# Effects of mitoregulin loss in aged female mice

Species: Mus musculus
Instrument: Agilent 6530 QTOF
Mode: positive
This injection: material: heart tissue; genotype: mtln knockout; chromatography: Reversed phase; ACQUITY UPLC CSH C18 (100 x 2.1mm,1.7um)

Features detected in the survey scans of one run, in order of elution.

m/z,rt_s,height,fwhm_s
429.244,260,2.2e3,7
588.047,260,1.9e3,17
714.481,260,1.8e3,10
322.310,261,7.4e3,6
421.196,261,4.0e3,4
445.973,261,2.3e3,34
225.132,261,2.1e3,38
586.358,262,1.2e4,4
682.426,262,4.5e3,5
502.317,262,1.5e4,24
656.435,262,1.5e4,4
284.295,262,1.1e4,6
670.449,262,7.2e3,4
595.504,262,5.8e3,4
569.332,262,4.4e3,4
517.338,262,3.4e3,30
588.378,262,2.7e3,21
382.367,262,2.6e3,6
488.304,262,2.4e3,27
415.338,262,1.9e3,8
486.410,262,1.8e3,4
457.288,263,1.4e4,4
558.406,263,1.4e4,4
544.391,263,1.2e4,4
516.333,263,5.9e3,28
400.323,263,3.9e3,5
1008.146,263,3.1e3,92
525.367,263,2.6e3,16
691.436,263,2.1e3,26
404.347,263,2.1e3,5
301.206,263,1.9e3,15
861.220,263,1.9e3,20
474.313,264,6.1e3,4
274.273,264,4.2e3,4
809.541,264,3.9e3,23
854.556,264,3.4e3,5
668.451,264,3.0e3,31
377.274,264,2.2e3,5
468.440,264,2.0e3,12
437.194,265,2.0e4,15
140.068,265,1.3e4,4
288.290,265,9.9e3,156
524.374,265,4.7e3,6
172.883,265,4.3e3,4
804.839,265,4.3e3,6
604.131,265,4.0e3,8
453.168,265,3.9e3,14
603.883,265,3.5e3,6
466.460,265,3.4e3,3
261.140,265,3.3e3,9
613.388,265,2.9e3,4
420.343,265,2.9e3,5
496.344,265,2.5e3,7
824.538,265,1.9e3,7
1206.752,265,1.8e3,5
422.325,265,4.9e3,4
283.176,265,3.9e3,294
398.361,265,2.8e3,5
690.935,265,2.2e3,25
242.210,265,2.0e3,4
342.333,265,1.8e3,9
838.558,266,5.2e3,6
504.345,266,2.1e3,27
111.117,267,2.7e4,4
125.132,267,2.4e4,4
139.148,267,2.0e4,4
153.164,267,1.8e4,4
167.179,267,1.7e4,4
181.195,267,1.7e4,4
641.596,267,1.6e4,4
195.211,267,1.5e4,4
316.320,267,1.4e4,6
209.226,267,1.1e4,4
625.624,267,1.0e4,4
223.242,267,5.6e3,4
183.211,267,4.6e3,4
688.622,267,3.8e3,4
395.293,267,3.1e3,5
197.226,267,2.7e3,4
169.195,267,2.5e3,5
155.179,267,2.3e3,4
672.646,267,2.2e3,4
127.148,267,2.2e3,4
141.162,267,1.9e3,4
666.640,267,1.5e4,4
363.345,267,1.2e4,4
355.321,267,7.8e3,4
295.300,267,6.7e3,4
394.367,267,3.5e3,14
327.337,267,3.4e3,4
356.340,267,3.1e3,3
444.439,267,2.9e3,4
665.328,267,2.4e3,4
442.422,267,2.3e3,4
511.362,267,1.9e3,13
348.325,269,3.0e3,5
804.469,270,1.3e4,4
402.739,270,5.8e3,4
403.738,270,4.7e3,4
217.105,270,4.3e3,8
